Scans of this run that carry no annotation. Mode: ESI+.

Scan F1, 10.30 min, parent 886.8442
263.2359: 2
563.4998: 2
564.5045: 5
565.5098: 6
573.4835: 3
587.5003: 37
589.5172: 100
591.5332: 4
599.4993: 45
601.5165: 37
603.5263: 2
606.6163: 6
613.5094: 2
615.5295: 3
851.7389: 3
868.8386: 14
869.7526: 30
877.7225: 3

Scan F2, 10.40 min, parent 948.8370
293.2252: 3
311.2367: 5
339.2884: 4
341.3050: 3
601.5155: 7
603.5319: 100
625.5150: 3
627.5305: 15
647.5009: 13
649.5151: 26
651.5313: 11
675.5277: 3
931.7689: 21

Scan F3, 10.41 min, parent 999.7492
116.9693: 3
195.0355: 100
313.2504: 2
576.5037: 3
603.5325: 2
651.5293: 4
652.5339: 4
653.5434: 7
654.5444: 8
698.5201: 3
849.7695: 5
854.7298: 4
879.7203: 3
982.7794: 3
982.8162: 2
999.7498: 73

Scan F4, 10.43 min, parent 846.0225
184.0723: 100
265.2762: 5
546.5583: 78
547.4655: 28
548.4764: 50
549.4844: 48
572.4739: 8
573.5034: 23
576.5035: 13
588.5831: 39
600.5085: 16
600.5300: 32
787.5904: 18
787.6044: 60
787.6353: 18
828.7060: 28
828.7953: 9
828.8200: 46
842.9805: 19

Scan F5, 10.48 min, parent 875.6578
239.2371: 2
245.2263: 2
263.2372: 7
264.2405: 3
265.2527: 4
313.2742: 4
339.2890: 3
552.5048: 3
573.4835: 2
574.4892: 4
575.4998: 83
576.5029: 90
577.5151: 79
578.5178: 85
601.5153: 87
602.5188: 100
603.5341: 11
604.5342: 22
840.7476: 7
858.7582: 40
872.9700: 6

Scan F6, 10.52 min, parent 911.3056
537.4877: 3
549.4970: 1
551.5063: 1
563.5040: 4
565.5046: 1
565.5317: 1
577.5181: 3
589.5294: 1
591.5280: 1
605.8415: 1
605.8531: 1
606.8446: 17
607.8510: 21
608.8565: 22
609.8638: 17
610.8685: 9
611.4903: 1
611.8802: 8
612.8909: 6
613.9007: 2
892.8527: 1
911.3074: 100

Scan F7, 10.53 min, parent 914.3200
264.2696: 1
265.2719: 1
591.5325: 2
592.5409: 2
608.8558: 2
609.8637: 28
610.8702: 30
611.8773: 22
612.8818: 12
613.8860: 5
614.5269: 1
615.6241: 1
616.5338: 1
626.5231: 1
895.8664: 8
896.7753: 1
914.3239: 100

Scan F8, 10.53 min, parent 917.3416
611.8780: 6
612.8848: 70
613.8913: 39
614.8937: 3
917.3431: 100

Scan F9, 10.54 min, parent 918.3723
612.8828: 11
613.8898: 100
614.8943: 10

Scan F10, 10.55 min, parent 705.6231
59.0644: 26
184.0718: 4
184.0837: 3
185.0827: 6
705.6262: 100

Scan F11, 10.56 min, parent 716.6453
147.1175: 2
161.1329: 3
369.3522: 46
370.3559: 100
371.3589: 54
699.5956: 3

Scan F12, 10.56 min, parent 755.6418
59.0636: 20
59.0764: 3
369.3524: 5
371.3649: 1
482.4170: 3
482.4681: 2
510.4633: 3
755.6453: 100

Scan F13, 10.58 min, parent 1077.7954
116.9690: 3
184.0759: 4
195.0368: 88
850.8076: 2
882.7383: 4
883.7704: 17
1024.6604: 2
1077.8058: 100

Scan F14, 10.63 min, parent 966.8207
551.4977: 2
575.5001: 4
577.5117: 5
599.5009: 3
603.5222: 2
605.5323: 3
605.5555: 4
619.5537: 5
620.5558: 4
667.5421: 7
669.5737: 3
881.7526: 100
884.7618: 3
884.7933: 4
906.7172: 3
922.7604: 4
949.7054: 2
949.7880: 5
949.8183: 5

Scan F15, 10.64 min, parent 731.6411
59.0642: 24
86.0987: 1
177.1095: 1
184.0523: 2
184.0732: 16
185.0781: 1
731.6449: 100

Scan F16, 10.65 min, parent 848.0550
123.1211: 4
252.2696: 12
547.4753: 9
548.4747: 13
548.4911: 18
548.5374: 13
548.5688: 18
549.4693: 22
549.4915: 76
550.4869: 100
550.5267: 13
551.4850: 29
551.5005: 88
551.5261: 22
552.5180: 27
565.5228: 9
573.4721: 5
573.4863: 14
573.5049: 5
574.4802: 65
574.5079: 17
574.5892: 54
575.5203: 36
576.5058: 52
577.5255: 5
579.5367: 32
602.5221: 51
789.6013: 18
830.7122: 16
830.7589: 38
830.7964: 38
830.8607: 11

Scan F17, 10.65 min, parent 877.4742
265.2522: 3
575.5011: 8
576.5042: 3
577.5146: 100
578.5193: 40
579.5305: 7
580.5347: 3
603.5308: 72
604.5359: 30

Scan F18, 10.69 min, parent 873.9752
149.1270: 5
161.1334: 4
247.2394: 12
252.2716: 10
337.2726: 5
369.3495: 75
550.4958: 6
551.5012: 10
573.4922: 12
574.4838: 35
574.5867: 43
574.6207: 8
575.4938: 64
575.5167: 17
576.5023: 96
577.5155: 22
578.5208: 32
599.4970: 31
600.4995: 100
600.6024: 17
601.5140: 27
602.5186: 30
602.6413: 5
603.5436: 19
758.5732: 5
799.6748: 7
815.6237: 5
815.7244: 5
856.6917: 14
856.7404: 70
856.7772: 24
856.8466: 7

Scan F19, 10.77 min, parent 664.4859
135.1188: 3
147.1186: 4
233.2255: 2
367.3275: 3
367.3412: 2
369.3509: 100
496.2604: 4
552.3383: 3
584.4752: 3
611.4160: 2
629.5228: 4
647.5394: 11
647.5681: 7

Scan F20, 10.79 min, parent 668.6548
147.1167: 2
161.1324: 2
369.3515: 39
370.3553: 100
371.3588: 68

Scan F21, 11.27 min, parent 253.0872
59.0637: 44
88.9385: 2
116.9687: 65
134.9790: 7
152.9890: 3
195.0367: 100

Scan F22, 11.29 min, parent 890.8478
547.4629: 2
575.4979: 7
577.5192: 8
589.5472: 8
589.5673: 5
591.5167: 2
591.5690: 69
593.5828: 32
603.5300: 10
605.5568: 8
605.5839: 1
617.5834: 62
619.5936: 13
645.6224: 14
808.5862: 3
873.8239: 13
873.8677: 1
890.8453: 100

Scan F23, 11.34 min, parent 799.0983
217.0176: 55
393.0349: 3
411.0464: 100
587.0687: 4
605.0739: 34
799.0903: 19

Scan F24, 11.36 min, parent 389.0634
116.9682: 27
134.9792: 4
195.0360: 100
371.0542: 21
389.0648: 9

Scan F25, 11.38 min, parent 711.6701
59.0630: 27
195.0259: 4
195.0387: 6
323.1176: 5
676.4697: 11
694.4595: 15
711.6615: 100

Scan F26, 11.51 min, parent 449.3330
59.0632: 100
116.9692: 10
171.1421: 2
195.0350: 66
196.0368: 5
197.0355: 3
253.0848: 9
255.0031: 7
255.0617: 7
255.0853: 4
255.1248: 3
255.1935: 4
286.2435: 4
361.0222: 3
388.9925: 16
389.0482: 3

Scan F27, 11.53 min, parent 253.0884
59.0635: 39
114.9528: 2
116.9684: 67
134.9788: 6
152.9897: 2
195.0364: 100
253.0898: 10

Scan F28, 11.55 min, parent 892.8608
295.0624: 4
323.1030: 3
369.3520: 3
521.4487: 7
523.4597: 2
549.5026: 3
551.4993: 2
563.5256: 3
577.5156: 19
578.4972: 2
591.5189: 2
591.5682: 21
593.3866: 3
593.5834: 55
593.6411: 2
595.5768: 2
605.5722: 8
612.6219: 2
619.5946: 80
621.5707: 3
621.6147: 18
647.5999: 3
647.6334: 20
810.5900: 4
810.6429: 5
827.6509: 17
834.5814: 25
845.6773: 10
857.6906: 15
875.6991: 5
875.8410: 26
892.8560: 100

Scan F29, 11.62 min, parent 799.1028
217.0172: 52
393.0294: 2
411.0481: 100
587.0599: 3
605.0740: 29
799.0978: 20

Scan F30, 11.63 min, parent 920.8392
175.1503: 4
367.3422: 4
369.3517: 11
535.4732: 5
575.5155: 2
621.5668: 2
621.6007: 7
623.5739: 81
646.6238: 2
647.5484: 4
647.5770: 12
647.6457: 4
649.6058: 2
776.5839: 2
835.6038: 5
835.6577: 5
920.8380: 100

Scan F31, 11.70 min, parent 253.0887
59.0634: 41
88.9373: 2
114.9524: 2
116.9684: 63
134.9788: 5
152.9874: 2
195.0359: 100
253.0897: 11

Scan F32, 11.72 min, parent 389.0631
116.9683: 25
134.9789: 3
195.0360: 100
371.0539: 21
389.0639: 8

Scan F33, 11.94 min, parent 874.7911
263.2345: 1
573.4901: 1
575.5010: 26
576.4900: 1
576.5162: 1
577.5168: 25
601.5157: 27
603.5313: 2
857.7410: 1
857.7592: 3
874.7798: 100

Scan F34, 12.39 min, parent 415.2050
59.0634: 1
119.0853: 12
195.0332: 6
217.0164: 3
221.0880: 5
232.9858: 5
294.9984: 1
295.1938: 4
303.0790: 4
313.2037: 1
332.9589: 4
354.9701: 1
354.9969: 3
355.0353: 2
355.1177: 3
355.1895: 2
357.1489: 4
397.3233: 3
398.2127: 1
398.2944: 1
415.2095: 100

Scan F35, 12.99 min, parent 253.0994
59.0634: 41
88.9378: 2
114.9527: 2
116.9684: 65
134.9788: 5
152.9889: 3
195.0361: 100

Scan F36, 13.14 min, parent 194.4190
88.9366: 8
90.9156: 3
101.0597: 3
106.0647: 3
107.0452: 3
114.9517: 3
116.9685: 100
133.9738: 5
134.0947: 9
134.9797: 8
135.0479: 5
135.0898: 8
177.0917: 16

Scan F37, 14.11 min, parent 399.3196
59.0633: 7
101.0946: 2
143.0869: 1
147.1176: 1
173.0964: 7
175.1073: 1
175.1140: 2
180.9787: 1
195.0349: 2
199.0727: 4
213.1223: 3
217.0178: 23
250.9991: 1
256.9638: 7
274.9727: 2
296.2924: 1
299.1608: 8
320.9466: 1
338.9627: 26
339.0442: 1
339.1511: 2
339.1781: 1
356.9680: 1
381.2290: 1
381.3135: 25
382.3727: 3
399.3248: 100

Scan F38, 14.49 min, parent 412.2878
59.0526: 4
87.0457: 3
100.1132: 4
175.1332: 2
217.0177: 100
218.0206: 88
232.9827: 10
250.9940: 3
293.0049: 8
311.0101: 2
352.0388: 7
395.2605: 12

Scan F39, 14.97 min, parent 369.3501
59.0645: 5
81.0721: 1
101.0620: 4
102.0647: 1
109.1007: 1
116.9699: 2
123.1207: 3
135.1151: 2
147.1228: 1
161.1338: 6
175.0321: 4
175.1241: 2
195.0345: 3
221.0078: 1
267.9846: 3
308.9644: 1
309.0103: 10
324.3216: 26
327.0675: 1
327.0786: 3
352.2404: 4
369.3523: 100

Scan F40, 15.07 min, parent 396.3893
55.0567: 2
59.0632: 90
71.0860: 3
87.0445: 4
101.0607: 34
113.1334: 4
116.9717: 3
149.0237: 100
159.1055: 3
195.0415: 5
195.0506: 3
249.0742: 9
261.1471: 21
277.0266: 2
295.1884: 2
325.2114: 6
325.2318: 2
361.2338: 5
378.1926: 8
379.2109: 63
379.2367: 9
379.2440: 8
379.2626: 8
379.2971: 3

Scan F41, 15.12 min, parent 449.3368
59.0634: 46
116.9654: 4
195.0370: 19
196.0414: 4
197.0393: 5
217.0193: 2
238.9957: 7
254.9711: 9
255.0847: 3
255.0971: 1
255.1197: 5
318.9828: 3
449.3408: 100

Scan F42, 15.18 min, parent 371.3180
59.0632: 18
116.9681: 45
129.0548: 3
134.9786: 4
159.0112: 2
184.8568: 3
195.0362: 100
232.9815: 3
268.2638: 2
268.9487: 10
295.0035: 3
310.9989: 13
329.0070: 24
353.0391: 8
354.3710: 5
371.3168: 9

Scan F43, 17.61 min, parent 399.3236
59.0622: 9
173.0948: 6
175.1107: 2
195.0389: 3
199.0723: 3
217.0184: 24
256.9641: 8
279.0241: 2
296.2953: 5
299.1611: 10
338.9620: 29
353.3192: 1
356.9789: 1
381.3152: 21
382.2578: 1
382.3656: 5
399.3249: 100

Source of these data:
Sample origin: Homo sapiens
Time: 3 months
Material: serum
Treatment: aromatase inhibitor therapy
Method: positive mode
Clinical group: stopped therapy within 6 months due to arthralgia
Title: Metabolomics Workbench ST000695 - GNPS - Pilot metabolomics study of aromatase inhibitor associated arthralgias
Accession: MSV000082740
